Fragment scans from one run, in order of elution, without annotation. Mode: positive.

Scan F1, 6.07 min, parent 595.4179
| m/z | rel. int. |
|---|---|
| 179.0027 | 212 |
| 194.9977 | 172 |
| 197.0136 | 127 |
| 213.0099 | 124 |
| 241.0038 | 93 |
| 249.0783 | 172 |
| 256.9883 | 91 |
| 257.9937 | 93 |
| 263.0939 | 152 |
| 263.1415 | 461 |
| 267.0939 | 156 |
| 273.1456 | 103 |
| 281.1057 | 229 |
| 291.1933 | 593 |
| 291.2304 | 89 |
| 293.2090 | 275 |
| 294.2129 | 151 |
| 319.2249 | 265 |
| 321.2408 | 151 |
| 323.0959 | 174 |
| 323.2148 | 110 |
| 326.1863 | 912 |
| 326.6899 | 506 |
| 327.1854 | 165 |
| 329.1913 | 180 |
| 333.1764 | 91 |
| 339.0911 | 145 |
| 340.0914 | 112 |
| 343.1049 | 91 |
| 343.1701 | 269 |
| 407.1984 | 174 |
| 408.1933 | 89 |
| 425.2007 | 97 |
| 433.2975 | 999 |
| 434.2985 | 405 |
| 435.2957 | 272 |

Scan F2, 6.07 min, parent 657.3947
| m/z | rel. int. |
|---|---|
| 147.1199 | 140 |
| 284.9545 | 159 |
| 307.2105 | 111 |
| 319.2237 | 173 |
| 320.2244 | 100 |
| 321.2397 | 233 |
| 326.1852 | 999 |
| 326.6844 | 273 |
| 327.1826 | 519 |
| 329.1967 | 256 |
| 333.2016 | 167 |
| 335.2202 | 828 |
| 336.2235 | 310 |
| 337.2334 | 138 |
| 343.1726 | 343 |
| 344.1754 | 175 |
| 347.2229 | 150 |
| 351.1822 | 149 |
| 353.2068 | 116 |
| 365.1739 | 239 |
| 383.0611 | 101 |
| 383.2330 | 122 |
| 383.2682 | 102 |
| 385.0450 | 118 |
| 453.1442 | 150 |
| 469.1377 | 127 |
| 471.1547 | 124 |
| 485.1708 | 102 |
| 537.2386 | 107 |
| 555.2438 | 114 |
| 619.3609 | 224 |
| 620.3580 | 112 |
| 623.3277 | 132 |
| 637.3762 | 438 |
| 639.3625 | 312 |
| 641.3613 | 171 |

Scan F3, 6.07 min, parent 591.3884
| m/z | rel. int. |
|---|---|
| 179.0026 | 160 |
| 239.0048 | 424 |
| 240.0022 | 88 |
| 252.9850 | 100 |
| 254.9995 | 278 |
| 256.9745 | 97 |
| 257.0057 | 118 |
| 263.1432 | 145 |
| 272.1472 | 127 |
| 281.1038 | 108 |
| 291.1927 | 295 |
| 292.1967 | 139 |
| 293.2079 | 385 |
| 294.3159 | 137 |
| 295.2264 | 110 |
| 307.2101 | 95 |
| 313.1669 | 95 |
| 319.2260 | 445 |
| 320.2281 | 225 |
| 321.2409 | 999 |
| 322.2462 | 200 |
| 323.0985 | 224 |
| 324.1002 | 106 |
| 325.0888 | 97 |
| 326.1875 | 515 |
| 326.6882 | 236 |
| 335.2162 | 103 |
| 339.0919 | 297 |
| 341.1081 | 330 |
| 407.1901 | 134 |
| 423.1849 | 99 |
| 425.1989 | 153 |
| 427.1968 | 96 |
| 433.2997 | 374 |
| 491.2865 | 129 |
| 575.3464 | 118 |

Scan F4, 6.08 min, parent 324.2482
| m/z | rel. int. |
|---|---|
| 77.0056 | 713 |
| 95.0178 | 74 |
| 99.0619 | 71 |
| 121.0129 | 480 |
| 122.0140 | 116 |
| 137.0064 | 459 |
| 141.0735 | 74 |
| 146.0063 | 76 |
| 153.0016 | 280 |
| 154.0029 | 130 |
| 161.0370 | 100 |
| 169.1068 | 126 |
| 171.0150 | 162 |
| 178.0396 | 81 |
| 179.0497 | 214 |
| 182.9984 | 102 |
| 188.0533 | 168 |
| 196.0533 | 80 |
| 203.0846 | 103 |
| 205.1077 | 375 |
| 212.0891 | 76 |
| 221.0974 | 441 |
| 223.1182 | 211 |
| 230.1000 | 218 |
| 239.1130 | 188 |
| 245.1333 | 180 |
| 254.1370 | 253 |
| 263.1437 | 658 |
| 264.1420 | 93 |
| 272.1476 | 178 |
| 284.1208 | 74 |
| 289.2059 | 175 |
| 307.2126 | 357 |
| 309.2636 | 113 |
| 321.2390 | 99 |
| 322.2437 | 999 |

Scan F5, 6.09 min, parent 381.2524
| m/z | rel. int. |
|---|---|
| 74.0612 | 512 |
| 84.9588 | 342 |
| 116.9668 | 358 |
| 118.9987 | 386 |
| 121.0147 | 638 |
| 121.1014 | 254 |
| 129.0484 | 251 |
| 134.9810 | 324 |
| 135.1163 | 289 |
| 137.0077 | 468 |
| 149.0450 | 295 |
| 154.0059 | 415 |
| 159.0813 | 254 |
| 174.9541 | 389 |
| 176.9335 | 361 |
| 179.0018 | 280 |
| 188.0511 | 273 |
| 190.9536 | 453 |
| 193.0505 | 440 |
| 209.9685 | 264 |
| 210.9829 | 346 |
| 211.0653 | 320 |
| 226.9731 | 386 |
| 228.9968 | 405 |
| 272.1475 | 289 |
| 329.1320 | 267 |
| 329.2242 | 512 |
| 329.7346 | 327 |
| 335.1845 | 261 |
| 338.2302 | 999 |
| 339.2265 | 295 |
| 339.7324 | 349 |
| 347.2395 | 562 |
| 347.7362 | 298 |
| 363.2362 | 565 |
| 364.2368 | 666 |

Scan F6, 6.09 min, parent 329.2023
| m/z | rel. int. |
|---|---|
| 77.0056 | 115 |
| 104.9827 | 68 |
| 118.9984 | 134 |
| 121.0140 | 999 |
| 122.0147 | 112 |
| 122.9932 | 41 |
| 123.0114 | 57 |
| 137.0089 | 677 |
| 138.0092 | 79 |
| 138.9878 | 31 |
| 139.0055 | 36 |
| 153.0042 | 346 |
| 154.0042 | 31 |
| 155.0190 | 88 |
| 171.0143 | 204 |
| 205.1088 | 35 |

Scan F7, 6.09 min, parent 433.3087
| m/z | rel. int. |
|---|---|
| 153.0036 | 35 |
| 164.9858 | 513 |
| 165.9869 | 130 |
| 166.9831 | 71 |
| 174.9550 | 63 |
| 179.0015 | 999 |
| 180.0024 | 204 |
| 180.9815 | 358 |
| 181.9827 | 40 |
| 182.9952 | 81 |
| 194.9966 | 592 |
| 195.9969 | 127 |
| 196.9762 | 192 |
| 197.0116 | 349 |
| 197.9768 | 35 |
| 198.0126 | 62 |
| 198.9910 | 176 |
| 210.9892 | 210 |
| 211.9938 | 33 |
| 213.0073 | 360 |
| 214.0069 | 63 |
| 214.9871 | 141 |
| 229.0020 | 289 |
| 230.0025 | 37 |
| 230.9915 | 36 |
| 247.0114 | 40 |
| 249.0793 | 108 |
| 263.0960 | 49 |
| 265.0769 | 41 |
| 267.0900 | 92 |
| 268.0901 | 34 |
| 283.0845 | 32 |
| 345.1612 | 156 |
| 363.1711 | 122 |
| 364.1714 | 39 |
| 381.1792 | 152 |

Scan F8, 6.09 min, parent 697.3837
| m/z | rel. int. |
|---|---|
| 319.2220 | 104 |
| 321.2428 | 123 |
| 333.2007 | 50 |
| 335.2216 | 117 |
| 337.2330 | 51 |
| 343.1790 | 58 |
| 345.1601 | 260 |
| 346.1633 | 63 |
| 363.1674 | 264 |
| 364.1741 | 110 |
| 365.1696 | 66 |
| 365.6750 | 61 |
| 369.1812 | 51 |
| 370.1761 | 57 |
| 381.1801 | 347 |
| 381.2454 | 262 |
| 382.1840 | 72 |
| 382.2457 | 112 |
| 383.2589 | 142 |
| 384.2565 | 70 |
| 391.1649 | 811 |
| 392.1667 | 265 |
| 393.1670 | 94 |
| 395.2247 | 54 |
| 396.2237 | 57 |
| 397.2382 | 166 |
| 399.1987 | 82 |
| 399.2407 | 96 |
| 409.1751 | 999 |
| 410.1765 | 299 |
| 411.1743 | 142 |
| 633.3526 | 105 |
| 651.3554 | 114 |
| 652.3578 | 81 |
| 653.3607 | 65 |
| 697.3934 | 70 |

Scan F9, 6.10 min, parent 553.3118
| m/z | rel. int. |
|---|---|
| 69.0461 | 48 |
| 121.0137 | 72 |
| 137.0076 | 121 |
| 139.0060 | 52 |
| 153.0255 | 64 |
| 200.1001 | 53 |
| 208.1148 | 48 |
| 223.1192 | 105 |
| 249.1846 | 145 |
| 263.1445 | 100 |
| 272.1571 | 46 |
| 281.1710 | 53 |
| 289.2033 | 109 |
| 299.2606 | 139 |
| 300.2602 | 61 |
| 307.2229 | 75 |
| 311.1926 | 45 |
| 317.1830 | 71 |
| 326.1861 | 132 |
| 326.6832 | 50 |
| 329.1957 | 109 |
| 345.1559 | 79 |
| 381.1731 | 66 |
| 391.1907 | 44 |
| 393.2086 | 84 |
| 393.2914 | 94 |
| 398.2350 | 81 |
| 399.2326 | 92 |
| 415.1983 | 64 |
| 498.3076 | 52 |
| 537.3036 | 164 |
| 537.3952 | 178 |
| 538.3088 | 60 |
| 539.3246 | 65 |
| 551.2759 | 127 |
| 551.3583 | 999 |

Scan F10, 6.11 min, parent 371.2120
| m/z | rel. int. |
|---|---|
| 61.0118 | 96 |
| 77.0060 | 999 |
| 79.0540 | 84 |
| 81.0695 | 173 |
| 95.0159 | 239 |
| 95.0865 | 109 |
| 99.0625 | 85 |
| 101.0433 | 80 |
| 117.0383 | 69 |
| 117.0731 | 68 |
| 118.9988 | 182 |
| 121.0131 | 89 |
| 135.1212 | 73 |
| 137.0103 | 209 |
| 139.0042 | 67 |
| 153.0034 | 111 |
| 155.0900 | 76 |
| 171.0141 | 100 |
| 179.9627 | 114 |
| 180.9645 | 288 |
| 182.9800 | 147 |
| 184.9597 | 126 |
| 196.9615 | 95 |
| 197.9753 | 133 |
| 198.9748 | 364 |
| 200.9832 | 90 |
| 202.9731 | 118 |
| 214.9870 | 156 |
| 215.9884 | 236 |
| 216.9841 | 378 |
| 218.9638 | 96 |
| 221.1006 | 80 |
| 231.9796 | 111 |
| 232.9749 | 98 |
| 337.2882 | 222 |
| 338.2898 | 81 |

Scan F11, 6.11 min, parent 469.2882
| m/z | rel. int. |
|---|---|
| 95.0861 | 146 |
| 118.9976 | 151 |
| 121.0136 | 504 |
| 121.1010 | 165 |
| 122.0144 | 122 |
| 137.0094 | 999 |
| 153.0040 | 661 |
| 155.0195 | 270 |
| 171.0144 | 192 |
| 173.0793 | 164 |
| 179.0026 | 164 |
| 190.1002 | 117 |
| 208.1132 | 195 |
| 210.9759 | 138 |
| 221.1033 | 295 |
| 223.1218 | 247 |
| 239.1064 | 149 |
| 263.1449 | 300 |
| 289.2005 | 180 |
| 306.2154 | 149 |
| 307.2112 | 272 |
| 308.2090 | 157 |
| 314.2087 | 216 |
| 314.7086 | 149 |
| 318.1941 | 186 |
| 318.6956 | 250 |
| 323.2173 | 151 |
| 323.7202 | 171 |
| 326.1847 | 290 |
| 326.6869 | 152 |
| 327.1826 | 122 |
| 345.1620 | 181 |
| 363.1698 | 195 |
| 381.1763 | 290 |
| 441.1460 | 127 |
| 467.2631 | 409 |

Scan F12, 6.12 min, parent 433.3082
| m/z | rel. int. |
|---|---|
| 164.9865 | 454 |
| 165.9865 | 87 |
| 166.9803 | 31 |
| 179.0018 | 999 |
| 180.0014 | 178 |
| 180.9815 | 388 |
| 181.9803 | 57 |
| 182.9824 | 35 |
| 182.9930 | 46 |
| 190.9507 | 31 |
| 194.9970 | 565 |
| 195.9969 | 90 |
| 196.9796 | 102 |
| 197.0120 | 378 |
| 197.9732 | 34 |
| 198.0120 | 81 |
| 198.9916 | 148 |
| 210.9919 | 183 |
| 211.9946 | 31 |
| 213.0077 | 197 |
| 214.0065 | 52 |
| 214.9886 | 173 |
| 229.0013 | 222 |
| 230.0039 | 46 |
| 247.0131 | 42 |
| 249.0798 | 71 |
| 265.0740 | 37 |
| 267.0891 | 68 |
| 281.1102 | 31 |
| 283.0897 | 32 |
| 345.1585 | 89 |
| 346.1624 | 40 |
| 363.1706 | 102 |
| 364.1709 | 33 |
| 381.1786 | 128 |
| 382.1832 | 33 |

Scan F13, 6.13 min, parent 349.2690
| m/z | rel. int. |
|---|---|
| 77.0061 | 50 |
| 114.9532 | 40 |
| 116.9696 | 48 |
| 118.9979 | 110 |
| 121.0141 | 999 |
| 122.0142 | 123 |
| 123.0103 | 82 |
| 127.9965 | 39 |
| 132.9638 | 49 |
| 137.0086 | 601 |
| 138.0091 | 119 |
| 138.9882 | 31 |
| 139.0214 | 42 |
| 153.0039 | 321 |
| 154.0030 | 53 |
| 154.9986 | 40 |
| 155.0195 | 85 |
| 170.0451 | 31 |
| 171.0140 | 211 |
| 176.9347 | 30 |
| 182.9989 | 40 |
| 194.9475 | 44 |
| 203.0865 | 31 |
| 205.1081 | 108 |
| 208.9650 | 32 |
| 221.0990 | 78 |
| 223.1184 | 94 |
| 226.9755 | 42 |
| 239.1124 | 47 |
| 263.1407 | 58 |
| 333.2849 | 37 |

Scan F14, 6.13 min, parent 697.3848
| m/z | rel. int. |
|---|---|
| 319.2270 | 117 |
| 321.2402 | 116 |
| 326.1838 | 43 |
| 327.1834 | 43 |
| 335.2208 | 61 |
| 345.1593 | 206 |
| 346.1597 | 88 |
| 363.1704 | 254 |
| 364.1678 | 87 |
| 365.1778 | 82 |
| 365.6732 | 51 |
| 369.1736 | 41 |
| 381.1809 | 390 |
| 381.2443 | 438 |
| 382.1862 | 107 |
| 382.2456 | 106 |
| 383.1746 | 47 |
| 383.2559 | 152 |
| 384.2581 | 65 |
| 391.1656 | 874 |
| 392.1679 | 181 |
| 393.1646 | 111 |
| 397.2332 | 95 |
| 399.1975 | 112 |
| 399.2449 | 45 |
| 401.2136 | 39 |
| 409.1739 | 999 |
| 410.1750 | 335 |
| 411.1756 | 124 |
| 413.1717 | 39 |
| 633.3546 | 98 |
| 634.3494 | 44 |
| 651.3616 | 145 |
| 652.3626 | 48 |
| 695.5535 | 43 |
| 697.3818 | 92 |

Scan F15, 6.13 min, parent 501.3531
| m/z | rel. int. |
|---|---|
| 77.0056 | 89 |
| 93.0706 | 161 |
| 109.1029 | 129 |
| 118.9972 | 116 |
| 121.0137 | 358 |
| 121.1007 | 112 |
| 137.0080 | 999 |
| 138.0081 | 133 |
| 147.1176 | 88 |
| 153.0040 | 601 |
| 154.0054 | 214 |
| 155.0196 | 159 |
| 171.0144 | 488 |
| 203.0926 | 113 |
| 205.1101 | 115 |
| 221.1018 | 322 |
| 229.0926 | 155 |
| 239.1116 | 409 |
| 321.2241 | 196 |
| 323.2410 | 105 |
| 329.2208 | 88 |
| 336.2183 | 217 |
| 337.2160 | 210 |
| 338.2295 | 216 |
| 338.7343 | 147 |
| 339.2316 | 205 |
| 343.2058 | 137 |
| 345.2172 | 155 |
| 345.7225 | 358 |
| 347.2362 | 297 |
| 363.1697 | 98 |
| 381.1805 | 112 |
| 465.3173 | 209 |
| 467.3340 | 145 |
| 483.3446 | 116 |
| 499.3264 | 95 |

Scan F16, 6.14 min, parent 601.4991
| m/z | rel. int. |
|---|---|
| 164.9858 | 269 |
| 179.0021 | 588 |
| 180.9811 | 252 |
| 181.9824 | 79 |
| 194.9982 | 448 |
| 195.9965 | 117 |
| 197.0127 | 426 |
| 198.9931 | 118 |
| 210.9905 | 140 |
| 213.0060 | 218 |
| 214.9861 | 169 |
| 229.0035 | 171 |
| 249.0790 | 155 |
| 263.0942 | 79 |
| 263.1444 | 114 |
| 267.0915 | 142 |
| 281.1080 | 122 |
| 291.1980 | 78 |
| 292.1961 | 104 |
| 293.2093 | 101 |
| 295.2239 | 474 |
| 297.2365 | 85 |
| 305.2085 | 109 |
| 305.2447 | 204 |
| 307.2158 | 133 |
| 317.2170 | 74 |
| 319.2258 | 999 |
| 320.2278 | 275 |
| 321.2398 | 746 |
| 322.2438 | 96 |
| 326.1862 | 443 |
| 326.6834 | 100 |
| 329.1949 | 79 |
| 333.2028 | 80 |
| 539.2924 | 79 |
| 599.3836 | 77 |

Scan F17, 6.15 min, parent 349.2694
| m/z | rel. int. |
|---|---|
| 77.0058 | 81 |
| 114.9531 | 63 |
| 116.9686 | 36 |
| 118.9972 | 184 |
| 121.0143 | 999 |
| 122.0142 | 145 |
| 122.9949 | 39 |
| 123.0137 | 52 |
| 132.9647 | 67 |
| 137.0087 | 712 |
| 138.0095 | 73 |
| 139.0065 | 33 |
| 146.0087 | 31 |
| 153.0033 | 304 |
| 154.0061 | 70 |
| 154.9985 | 54 |
| 155.0203 | 109 |
| 160.9400 | 43 |
| 171.0144 | 190 |
| 174.9560 | 47 |
| 176.9368 | 37 |
| 179.0007 | 40 |
| 188.0532 | 49 |
| 190.9514 | 53 |
| 194.9443 | 37 |
| 205.1076 | 113 |
| 206.1091 | 31 |
| 212.0920 | 39 |
| 221.0972 | 70 |
| 223.1168 | 85 |
| 237.0840 | 39 |
| 239.1128 | 30 |
| 263.1422 | 48 |
| 289.2033 | 34 |
| 329.1919 | 38 |

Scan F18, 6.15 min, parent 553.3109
| m/z | rel. int. |
|---|---|
| 95.0863 | 50 |
| 109.1045 | 70 |
| 111.1192 | 55 |
| 121.0144 | 63 |
| 137.0109 | 72 |
| 153.0052 | 52 |
| 171.0162 | 70 |
| 193.0879 | 51 |
| 205.1122 | 130 |
| 221.1021 | 49 |
| 223.0974 | 50 |
| 230.1021 | 48 |
| 239.1123 | 97 |
| 240.1138 | 67 |
| 263.1481 | 51 |
| 299.2580 | 132 |
| 326.1846 | 77 |
| 326.6889 | 88 |
| 327.1859 | 92 |
| 329.1943 | 136 |
| 381.1869 | 53 |
| 385.2363 | 55 |
| 391.1819 | 51 |
| 393.2079 | 55 |
| 393.2917 | 106 |
| 398.2309 | 61 |
| 398.7383 | 48 |
| 401.1901 | 53 |
| 535.3005 | 85 |
| 537.3061 | 106 |
| 537.3982 | 78 |
| 538.3063 | 61 |
| 539.3253 | 76 |
| 539.4024 | 62 |
| 551.2750 | 183 |
| 551.3530 | 999 |

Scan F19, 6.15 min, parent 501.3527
| m/z | rel. int. |
|---|---|
| 95.0856 | 130 |
| 118.9986 | 220 |
| 121.0137 | 394 |
| 137.0093 | 999 |
| 138.0104 | 122 |
| 153.0040 | 687 |
| 155.0191 | 212 |
| 171.0148 | 507 |
| 172.0145 | 121 |
| 208.1144 | 141 |
| 217.1183 | 188 |
| 221.1021 | 320 |
| 223.1176 | 169 |
| 239.1137 | 382 |
| 275.1861 | 155 |
| 321.2247 | 203 |
| 329.2264 | 128 |
| 336.2152 | 362 |
| 336.7198 | 129 |
| 337.2214 | 151 |
| 338.2272 | 343 |
| 338.7322 | 188 |
| 339.2307 | 260 |
| 343.2066 | 311 |
| 345.1606 | 241 |
| 345.2209 | 225 |
| 345.7216 | 230 |
| 347.2344 | 376 |
| 347.7356 | 182 |
| 363.1651 | 155 |
| 381.1805 | 265 |
| 465.3243 | 172 |
| 467.3284 | 161 |
| 483.3321 | 195 |
| 499.2833 | 122 |
| 499.3309 | 126 |

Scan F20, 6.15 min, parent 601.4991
| m/z | rel. int. |
|---|---|
| 164.9869 | 172 |
| 179.0016 | 559 |
| 180.0018 | 126 |
| 180.9838 | 91 |
| 194.9963 | 338 |
| 195.9980 | 78 |
| 197.0114 | 173 |
| 198.9969 | 75 |
| 210.9910 | 165 |
| 213.0046 | 176 |
| 214.9880 | 72 |
| 229.0028 | 143 |
| 249.0790 | 140 |
| 263.0950 | 96 |
| 263.1435 | 79 |
| 265.0831 | 74 |
| 267.0908 | 130 |
| 281.1050 | 101 |
| 291.1954 | 186 |
| 292.1949 | 74 |
| 293.2127 | 225 |
| 295.2256 | 342 |
| 296.2299 | 102 |
| 305.2101 | 75 |
| 305.2452 | 164 |
| 317.2045 | 70 |
| 319.2234 | 999 |
| 320.2294 | 157 |
| 321.2396 | 588 |
| 326.1868 | 472 |
| 326.6859 | 309 |
| 327.2681 | 69 |
| 333.2031 | 140 |
| 335.2180 | 73 |
| 343.1748 | 82 |
| 435.2889 | 83 |

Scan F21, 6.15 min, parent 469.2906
| m/z | rel. int. |
|---|---|
| 77.0057 | 127 |
| 109.1027 | 145 |
| 121.0130 | 389 |
| 134.9945 | 112 |
| 137.0091 | 999 |
| 138.0093 | 137 |
| 142.9389 | 125 |
| 153.0048 | 325 |
| 171.0140 | 438 |
| 179.0020 | 151 |
| 186.1098 | 110 |
| 205.1078 | 104 |
| 221.0997 | 133 |
| 239.1124 | 253 |
| 259.0492 | 145 |
| 263.1447 | 418 |
| 299.2565 | 114 |
| 307.2097 | 232 |
| 309.1909 | 106 |
| 314.2119 | 437 |
| 315.2116 | 148 |
| 316.2067 | 101 |
| 317.1935 | 102 |
| 318.1953 | 305 |
| 323.2235 | 143 |
| 323.7188 | 110 |
| 324.2253 | 130 |
| 326.1881 | 219 |
| 326.6880 | 110 |
| 327.1816 | 155 |
| 335.1887 | 197 |
| 345.1661 | 210 |
| 363.1687 | 165 |
| 381.1840 | 172 |
| 441.1475 | 135 |
| 467.2609 | 451 |

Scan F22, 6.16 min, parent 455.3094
| m/z | rel. int. |
|---|---|
| 121.0153 | 461 |
| 137.0109 | 476 |
| 139.0229 | 97 |
| 153.0025 | 253 |
| 155.0199 | 129 |
| 171.0146 | 241 |
| 205.1083 | 312 |
| 223.1165 | 156 |
| 239.1135 | 155 |
| 251.0782 | 107 |
| 263.1432 | 250 |
| 272.1480 | 178 |
| 278.1444 | 97 |
| 279.1581 | 124 |
| 300.1954 | 237 |
| 300.6939 | 113 |
| 301.1824 | 110 |
| 302.1996 | 122 |
| 309.2014 | 157 |
| 310.2021 | 119 |
| 321.2051 | 102 |
| 326.1846 | 999 |
| 326.6869 | 757 |
| 327.1833 | 267 |
| 335.1863 | 97 |
| 336.1914 | 112 |
| 345.1927 | 98 |
| 373.2951 | 99 |
| 381.1812 | 208 |
| 391.3071 | 144 |
| 395.1651 | 117 |
| 413.1477 | 97 |
| 436.2858 | 98 |
| 439.2742 | 139 |
| 439.3060 | 158 |
| 453.2814 | 660 |

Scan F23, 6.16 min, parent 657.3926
| m/z | rel. int. |
|---|---|
| 129.1090 | 123 |
| 263.0958 | 109 |
| 263.1443 | 139 |
| 289.2033 | 115 |
| 298.9714 | 112 |
| 319.2237 | 127 |
| 321.2413 | 230 |
| 326.1860 | 999 |
| 326.6855 | 355 |
| 327.1849 | 250 |
| 329.1947 | 215 |
| 333.2023 | 165 |
| 335.2183 | 442 |
| 337.2305 | 187 |
| 343.1729 | 330 |
| 344.1775 | 125 |
| 353.2032 | 134 |
| 357.1847 | 155 |
| 363.1659 | 135 |
| 365.1766 | 166 |
| 366.1764 | 134 |
| 369.0484 | 220 |
| 371.1974 | 127 |
| 383.0627 | 157 |
| 383.2580 | 200 |
| 387.0623 | 187 |
| 453.1418 | 162 |
| 471.1554 | 145 |
| 555.2457 | 145 |
| 619.3719 | 150 |
| 623.3385 | 120 |
| 637.3688 | 194 |
| 638.3644 | 129 |
| 639.3677 | 180 |
| 641.3486 | 125 |
| 641.3852 | 117 |

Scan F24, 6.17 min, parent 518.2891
| m/z | rel. int. |
|---|---|
| 123.0835 | 50 |
| 137.0082 | 72 |
| 149.1321 | 57 |
| 221.1033 | 101 |
| 239.1148 | 213 |
| 240.1158 | 67 |
| 284.1216 | 58 |
| 293.1254 | 192 |
| 302.1301 | 199 |
| 307.2142 | 52 |
| 323.2383 | 50 |
| 335.2054 | 59 |
| 337.2195 | 64 |
| 352.2121 | 154 |
| 352.7129 | 61 |
| 353.2198 | 65 |
| 356.1726 | 113 |
| 356.6704 | 87 |
| 357.1669 | 52 |
| 364.1828 | 98 |
| 365.1754 | 999 |
| 365.6752 | 710 |
| 366.1739 | 595 |
| 366.6721 | 182 |
| 367.1760 | 92 |
| 374.1817 | 145 |
| 374.6820 | 62 |
| 467.3349 | 64 |
| 481.3139 | 117 |
| 482.3177 | 79 |
| 485.3489 | 187 |
| 499.3195 | 65 |
| 499.3994 | 61 |
| 515.2735 | 51 |
| 515.3168 | 113 |
| 516.2838 | 67 |

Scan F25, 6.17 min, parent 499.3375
| m/z | rel. int. |
|---|---|
| 121.0135 | 133 |
| 137.0100 | 430 |
| 153.0042 | 178 |
| 171.0163 | 168 |
| 221.1031 | 427 |
| 239.1123 | 584 |
| 240.1212 | 110 |
| 307.2059 | 111 |
| 321.2245 | 367 |
| 326.1855 | 216 |
| 327.2723 | 163 |
| 334.1694 | 203 |
| 334.6709 | 109 |
| 336.2170 | 458 |
| 336.7187 | 122 |
| 337.2215 | 297 |
| 337.7242 | 134 |
| 338.2276 | 299 |
| 338.7293 | 146 |
| 339.2342 | 421 |
| 345.1607 | 145 |
| 345.2228 | 999 |
| 345.7233 | 438 |
| 346.2205 | 428 |
| 346.7263 | 230 |
| 347.1910 | 108 |
| 347.2322 | 248 |
| 348.2317 | 270 |
| 363.1703 | 194 |
| 465.3215 | 442 |
| 466.3291 | 112 |
| 467.3345 | 208 |
| 481.3188 | 264 |
| 483.3317 | 716 |
| 484.3327 | 155 |
| 497.2751 | 642 |

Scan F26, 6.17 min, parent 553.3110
| m/z | rel. int. |
|---|---|
| 121.1055 | 52 |
| 137.0093 | 151 |
| 137.1330 | 51 |
| 153.0031 | 103 |
| 221.1002 | 60 |
| 233.1161 | 52 |
| 239.1176 | 72 |
| 245.1501 | 67 |
| 249.1812 | 120 |
| 263.1498 | 55 |
| 264.1333 | 56 |
| 281.1690 | 93 |
| 299.2575 | 178 |
| 303.1861 | 54 |
| 307.2135 | 52 |
| 317.2074 | 71 |
| 326.1899 | 64 |
| 326.6877 | 110 |
| 327.2723 | 56 |
| 329.1934 | 116 |
| 363.1638 | 60 |
| 371.1711 | 51 |
| 381.1755 | 67 |
| 393.2913 | 110 |
| 398.2342 | 75 |
| 398.7343 | 75 |
| 399.2315 | 58 |
| 423.2728 | 51 |
| 441.2320 | 58 |
| 537.3058 | 199 |
| 537.3892 | 188 |
| 538.3073 | 60 |
| 538.3893 | 56 |
| 539.3227 | 81 |
| 551.2881 | 230 |
| 551.3547 | 999 |

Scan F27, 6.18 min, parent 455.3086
| m/z | rel. int. |
|---|---|
| 121.0145 | 699 |
| 137.0100 | 738 |
| 153.0037 | 291 |
| 185.0132 | 127 |
| 205.1078 | 122 |
| 217.1235 | 103 |
| 221.1013 | 205 |
| 223.1201 | 238 |
| 239.1134 | 200 |
| 254.1364 | 122 |
| 263.1447 | 500 |
| 264.1398 | 113 |
| 272.1498 | 148 |
| 291.1912 | 106 |
| 293.1297 | 106 |
| 299.2540 | 119 |
| 300.1953 | 275 |
| 301.2002 | 202 |
| 302.2417 | 103 |
| 309.2030 | 240 |
| 314.2148 | 132 |
| 323.2143 | 199 |
| 326.1854 | 999 |
| 326.6897 | 759 |
| 327.1857 | 414 |
| 327.6887 | 275 |
| 328.1874 | 219 |
| 335.1913 | 112 |
| 350.1979 | 112 |
| 363.1679 | 175 |
| 391.3078 | 195 |
| 401.2355 | 114 |
| 439.2994 | 167 |
| 441.2923 | 113 |
| 453.2107 | 218 |
| 453.2805 | 859 |

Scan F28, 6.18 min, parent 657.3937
| m/z | rel. int. |
|---|---|
| 137.0112 | 89 |
| 263.1425 | 172 |
| 319.2278 | 109 |
| 326.1839 | 999 |
| 326.6877 | 397 |
| 327.1866 | 217 |
| 329.1943 | 164 |
| 333.2018 | 88 |
| 335.2190 | 215 |
| 335.6877 | 90 |
| 337.2353 | 146 |
| 343.1759 | 238 |
| 344.1748 | 89 |
| 349.2706 | 131 |
| 351.2133 | 94 |
| 353.2014 | 142 |
| 354.2056 | 96 |
| 357.1873 | 93 |
| 365.1764 | 120 |
| 365.6731 | 129 |
| 369.0482 | 114 |
| 370.0494 | 90 |
| 381.2412 | 90 |
| 383.0658 | 101 |
| 387.0623 | 106 |
| 453.1418 | 116 |
| 471.1569 | 144 |
| 472.1520 | 107 |
| 473.1483 | 92 |
| 555.2482 | 118 |
| 619.3636 | 136 |
| 620.3615 | 86 |
| 637.3729 | 166 |
| 639.3610 | 167 |
| 640.3650 | 113 |
| 641.3459 | 102 |

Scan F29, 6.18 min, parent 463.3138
| m/z | rel. int. |
|---|---|
| 194.9968 | 161 |
| 209.1176 | 166 |
| 233.1086 | 154 |
| 239.1179 | 279 |
| 245.1351 | 168 |
| 263.1438 | 361 |
| 272.1426 | 188 |
| 299.1909 | 208 |
| 300.1914 | 394 |
| 301.1772 | 187 |
| 307.1865 | 607 |
| 307.6841 | 287 |
| 308.1927 | 642 |
| 309.1985 | 254 |
| 309.2322 | 207 |
| 309.7029 | 160 |
| 309.7246 | 161 |
| 310.2052 | 186 |
| 310.2343 | 177 |
| 314.2112 | 776 |
| 314.7126 | 340 |
| 316.1904 | 151 |
| 322.2073 | 161 |
| 323.2142 | 211 |
| 326.1883 | 999 |
| 326.6897 | 417 |
| 327.1832 | 189 |
| 335.1794 | 162 |
| 337.2191 | 197 |
| 345.1658 | 277 |
| 363.1681 | 343 |
| 381.1760 | 365 |
| 411.2759 | 251 |
| 429.2730 | 165 |
| 461.2466 | 196 |
| 461.3152 | 166 |

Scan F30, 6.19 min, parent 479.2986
| m/z | rel. int. |
|---|---|
| 245.1325 | 53 |
| 254.1386 | 59 |
| 263.1432 | 290 |
| 264.1440 | 49 |
| 272.1472 | 61 |
| 326.1857 | 999 |
| 326.6867 | 575 |
| 327.1853 | 290 |
| 327.6851 | 108 |
| 328.1842 | 48 |
| 335.1902 | 81 |
| 335.6909 | 52 |

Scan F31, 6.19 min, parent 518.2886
| m/z | rel. int. |
|---|---|
| 137.0077 | 62 |
| 153.0046 | 77 |
| 205.1084 | 58 |
| 221.1024 | 142 |
| 239.1150 | 146 |
| 293.1281 | 127 |
| 302.1336 | 135 |
| 326.1915 | 49 |
| 335.2021 | 52 |
| 337.2191 | 76 |
| 343.2022 | 48 |
| 344.2086 | 71 |
| 347.1630 | 89 |
| 352.2102 | 83 |
| 353.2036 | 101 |
| 356.1721 | 148 |
| 356.6693 | 72 |
| 357.1633 | 64 |
| 357.6666 | 53 |
| 362.6944 | 45 |
| 364.1873 | 64 |
| 364.6868 | 49 |
| 365.1744 | 999 |
| 365.6746 | 569 |
| 366.1737 | 442 |
| 366.6720 | 113 |
| 367.1733 | 73 |
| 374.6866 | 53 |
| 467.3360 | 76 |
| 475.3976 | 46 |
| 481.3174 | 111 |
| 485.3444 | 149 |
| 499.3242 | 48 |
| 515.3064 | 82 |
| 516.3176 | 45 |
| 516.4316 | 46 |

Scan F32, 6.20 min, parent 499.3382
| m/z | rel. int. |
|---|---|
| 137.0080 | 326 |
| 153.0051 | 282 |
| 171.0140 | 242 |
| 205.1060 | 154 |
| 221.1030 | 351 |
| 223.1183 | 108 |
| 239.1138 | 485 |
| 240.1179 | 121 |
| 263.2343 | 155 |
| 273.1694 | 102 |
| 311.1449 | 101 |
| 321.2284 | 178 |
| 334.1753 | 237 |
| 334.6739 | 151 |
| 335.2108 | 138 |
| 336.2151 | 253 |
| 336.7168 | 210 |
| 337.2216 | 384 |
| 337.7231 | 113 |
| 338.2246 | 287 |
| 338.7261 | 112 |
| 339.2352 | 289 |
| 340.2365 | 100 |
| 344.2155 | 107 |
| 345.2209 | 999 |
| 345.7213 | 429 |
| 346.2248 | 400 |
| 346.7220 | 135 |
| 347.2332 | 263 |
| 465.3218 | 329 |
| 466.3285 | 161 |
| 481.3169 | 219 |
| 483.3297 | 800 |
| 484.3366 | 102 |
| 485.3333 | 220 |
| 497.2744 | 567 |

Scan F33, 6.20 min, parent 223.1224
| m/z | rel. int. |
|---|---|
| 72.9385 | 63 |
| 75.0267 | 322 |
| 79.0533 | 60 |
| 87.9705 | 63 |
| 96.9935 | 77 |
| 97.9676 | 98 |
| 100.9374 | 101 |
| 100.9732 | 70 |
| 104.9812 | 154 |
| 108.9941 | 77 |
| 114.9533 | 154 |
| 116.9100 | 60 |
| 116.9324 | 69 |
| 118.9980 | 999 |
| 120.0005 | 86 |
| 120.9964 | 137 |
| 121.0150 | 121 |
| 122.9936 | 60 |
| 132.9051 | 65 |
| 132.9612 | 78 |
| 134.9931 | 64 |
| 137.0092 | 595 |
| 138.0096 | 111 |
| 144.9161 | 84 |
| 148.9385 | 75 |
| 153.0044 | 392 |
| 155.0023 | 69 |
| 155.0195 | 119 |
| 157.9347 | 66 |
| 158.9318 | 110 |
| 171.0134 | 184 |
| 173.0097 | 61 |
| 175.9470 | 73 |
| 184.9592 | 69 |
| 191.0022 | 143 |
| 214.9872 | 110 |

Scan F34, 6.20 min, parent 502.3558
| m/z | rel. int. |
|---|---|
| 77.0059 | 149 |
| 81.0713 | 111 |
| 95.0855 | 118 |
| 121.0138 | 429 |
| 137.0090 | 999 |
| 138.0095 | 116 |
| 153.0032 | 789 |
| 154.0053 | 256 |
| 155.0190 | 234 |
| 171.0140 | 372 |
| 199.1109 | 184 |
| 202.0847 | 111 |
| 203.0923 | 111 |
| 208.1131 | 168 |
| 217.1209 | 285 |
| 221.1001 | 245 |
| 239.1107 | 337 |
| 321.2241 | 152 |
| 329.2213 | 152 |
| 337.2175 | 213 |
| 338.2313 | 443 |
| 338.7310 | 182 |
| 339.2306 | 297 |
| 343.2048 | 395 |
| 343.7061 | 146 |
| 345.1643 | 145 |
| 346.2251 | 116 |
| 347.2346 | 295 |
| 347.7368 | 190 |
| 352.2079 | 190 |
| 363.1685 | 125 |
| 381.1799 | 136 |
| 465.3230 | 291 |
| 466.3176 | 123 |
| 467.3297 | 153 |
| 483.3330 | 148 |

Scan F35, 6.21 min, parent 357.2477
| m/z | rel. int. |
|---|---|
| 77.0052 | 51 |
| 118.9984 | 56 |
| 121.0143 | 128 |
| 137.0090 | 124 |
| 153.0032 | 67 |
| 169.0266 | 36 |
| 171.0124 | 43 |
| 171.0406 | 58 |
| 187.0366 | 36 |
| 255.1353 | 185 |
| 257.1148 | 31 |
| 271.1293 | 159 |
| 339.2286 | 999 |
| 340.2305 | 285 |
| 341.2122 | 178 |
| 342.2108 | 42 |

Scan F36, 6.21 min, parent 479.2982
| m/z | rel. int. |
|---|---|
| 245.1323 | 37 |
| 254.1369 | 40 |
| 263.1433 | 212 |
| 264.1396 | 45 |
| 272.1491 | 61 |
| 323.2126 | 34 |
| 326.1854 | 999 |
| 326.6867 | 508 |
| 327.1852 | 276 |
| 327.6866 | 95 |
| 328.1855 | 48 |
| 335.1918 | 70 |
| 335.6917 | 42 |

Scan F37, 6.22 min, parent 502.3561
| m/z | rel. int. |
|---|---|
| 95.0858 | 118 |
| 121.0145 | 202 |
| 137.0085 | 999 |
| 138.0111 | 245 |
| 139.0102 | 98 |
| 149.1330 | 102 |
| 153.0034 | 595 |
| 155.0195 | 174 |
| 171.0139 | 398 |
| 199.1090 | 112 |
| 208.1136 | 138 |
| 221.1024 | 345 |
| 239.1142 | 435 |
| 321.2252 | 244 |
| 326.1832 | 110 |
| 337.2170 | 182 |
| 338.2303 | 486 |
| 338.7305 | 263 |
| 339.2303 | 226 |
| 343.2076 | 245 |
| 343.7005 | 120 |
| 344.2089 | 133 |
| 345.1603 | 180 |
| 345.2176 | 103 |
| 346.2227 | 151 |
| 347.2332 | 344 |
| 347.7346 | 99 |
| 348.2338 | 111 |
| 352.2061 | 124 |
| 363.1767 | 99 |
| 381.1760 | 104 |
| 465.3235 | 222 |
| 466.3163 | 103 |
| 467.3320 | 202 |
| 483.3293 | 212 |
| 484.3256 | 98 |

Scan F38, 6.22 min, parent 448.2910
| m/z | rel. int. |
|---|---|
| 144.0663 | 110 |
| 179.0007 | 236 |
| 194.9964 | 181 |
| 197.0079 | 121 |
| 213.0097 | 178 |
| 230.0130 | 108 |
| 239.1099 | 98 |
| 249.0812 | 103 |
| 263.0982 | 228 |
| 263.1440 | 298 |
| 264.1434 | 103 |
| 274.1613 | 152 |
| 281.1051 | 220 |
| 290.1941 | 144 |
| 293.0330 | 121 |
| 293.2066 | 130 |
| 295.0474 | 159 |
| 311.0419 | 186 |
| 326.1854 | 999 |
| 326.6866 | 670 |
| 327.1816 | 235 |
| 363.1686 | 178 |
| 379.1378 | 126 |
| 381.1774 | 98 |
| 391.1622 | 98 |
| 397.2569 | 144 |
| 405.1501 | 101 |
| 405.1812 | 219 |
| 407.1369 | 474 |
| 409.1352 | 104 |
| 409.1728 | 133 |
| 423.1916 | 324 |
| 430.2870 | 117 |
| 431.2447 | 232 |
| 432.2543 | 110 |
| 433.2996 | 119 |

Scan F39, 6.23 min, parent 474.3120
| m/z | rel. int. |
|---|---|
| 121.0134 | 163 |
| 137.0101 | 306 |
| 142.9399 | 130 |
| 153.0045 | 184 |
| 168.0980 | 101 |
| 171.0136 | 115 |
| 186.1082 | 114 |
| 205.1113 | 125 |
| 221.1005 | 156 |
| 223.1191 | 168 |
| 239.1133 | 250 |
| 240.1142 | 92 |
| 263.1432 | 156 |
| 312.2043 | 95 |
| 313.2029 | 193 |
| 318.1928 | 138 |
| 318.6972 | 134 |
| 319.1981 | 212 |
| 320.1967 | 145 |
| 321.1992 | 999 |
| 321.7041 | 566 |
| 322.2072 | 786 |
| 322.7076 | 422 |
| 323.2078 | 182 |
| 326.1846 | 642 |
| 326.6882 | 125 |
| 330.2049 | 107 |
| 331.2205 | 94 |
| 335.1882 | 117 |
| 345.1617 | 97 |
| 346.1640 | 107 |
| 363.1754 | 145 |
| 381.1796 | 102 |
| 471.2876 | 202 |
| 471.3677 | 185 |
| 472.2699 | 160 |

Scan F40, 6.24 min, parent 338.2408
| m/z | rel. int. |
|---|---|
| 67.0544 | 149 |
| 77.0064 | 399 |
| 79.0552 | 71 |
| 81.0715 | 97 |
| 93.0698 | 183 |
| 95.0167 | 66 |
| 95.0866 | 211 |
| 107.0873 | 103 |
| 109.1013 | 164 |
| 121.1030 | 65 |
| 129.0363 | 59 |
| 133.0324 | 121 |
| 137.0095 | 123 |
| 143.0533 | 129 |
| 146.0069 | 94 |
| 147.0463 | 83 |
| 153.0043 | 128 |
| 157.0678 | 139 |
| 159.0458 | 147 |
| 161.0654 | 87 |
| 171.0125 | 59 |
| 171.0854 | 121 |
| 215.1300 | 82 |
| 221.0984 | 69 |
| 230.1038 | 85 |
| 239.1127 | 64 |
| 299.2022 | 82 |
| 303.1815 | 132 |
| 305.2289 | 102 |
| 319.2248 | 72 |
| 321.2264 | 121 |
| 323.2395 | 999 |
| 329.2237 | 65 |
| 335.3062 | 68 |
| 336.2228 | 282 |
| 336.3127 | 319 |

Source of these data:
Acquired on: maXis
Study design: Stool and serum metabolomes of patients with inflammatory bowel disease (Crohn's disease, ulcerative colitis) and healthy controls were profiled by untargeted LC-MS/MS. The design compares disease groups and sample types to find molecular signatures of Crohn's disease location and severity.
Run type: blank
Study: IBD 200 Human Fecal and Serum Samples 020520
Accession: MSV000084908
